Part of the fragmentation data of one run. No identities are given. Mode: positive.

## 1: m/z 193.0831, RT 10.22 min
strong (>30%): 68.9304 68.9755 79.0517 122.9686 131.0490 139.0046 152.9769
medium (5-30%): 69.0108 79.0608 102.8485

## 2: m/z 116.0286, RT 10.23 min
strong (>30%): 71.0494 72.9842 86.0156
medium (5-30%): 75.9760 88.0830

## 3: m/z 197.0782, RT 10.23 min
strong (>30%): 84.9582 113.9630 117.9360 152.9528
medium (5-30%): 87.9627 108.0269 114.0071 117.9666 144.1004
weak (<5%): 84.9829

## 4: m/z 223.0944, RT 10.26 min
strong (>30%): 111.0030 137.9643 138.1248 141.9362 149.0195 165.0242 179.0642 205.0811
medium (5-30%): 149.0343 152.9211

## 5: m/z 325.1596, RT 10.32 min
strong (>30%): 95.0482 109.0258 165.1005 173.0816 202.0479 202.1081 251.0866 291.1541 309.1639 325.1561

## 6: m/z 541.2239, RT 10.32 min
strong (>30%): 541.2235
medium (5-30%): 268.8599 286.1257 313.0754 336.0985 414.7395 436.7639 465.6918
weak (<5%): 363.1343 473.1393

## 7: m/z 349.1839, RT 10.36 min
strong (>30%): 349.1818
medium (5-30%): 81.0686 115.0065 136.0604 234.0078 234.9253 261.0969 335.0236
weak (<5%): 177.0355 311.0969

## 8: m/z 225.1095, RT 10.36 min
strong (>30%): 70.9561 97.9913 123.0800 138.0421 139.1094 182.9359 225.1081
medium (5-30%): 135.0788 152.9793 153.9169

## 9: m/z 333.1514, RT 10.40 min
strong (>30%): 333.1508
medium (5-30%): 85.0644 112.9890 165.8773 168.0632 202.1022 206.0735 239.0335 309.9508 324.2125

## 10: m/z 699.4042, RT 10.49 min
strong (>30%): 696.9720 699.4051
medium (5-30%): 202.1045 216.1190 300.1173 428.9258 605.8243 630.9355 636.6909 657.3610

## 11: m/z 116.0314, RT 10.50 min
strong (>30%): 60.9864 70.0651 86.0180 89.9309 104.9982
medium (5-30%): 61.0170 88.9802 89.9723
weak (<5%): 86.0670 89.0679

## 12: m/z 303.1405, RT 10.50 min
strong (>30%): 303.1385
medium (5-30%): 102.0911 107.0061 160.8965 197.8257 217.1253 220.8632 221.0638 246.8884 264.2032

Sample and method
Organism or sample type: Homo sapiens
MS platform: 6540 Q-TOF LC/MS
Material: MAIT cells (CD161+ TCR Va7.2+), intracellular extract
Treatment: unstimulated control
Time: 16 h
Study: Metabolomics Workbench ST001653 - GNPS Mucosal-Associated-Invariant-T (MAIT) cells stimulated with IL-12/IL-12, anti-CD3/CD28 or both for 16 hours
Tags: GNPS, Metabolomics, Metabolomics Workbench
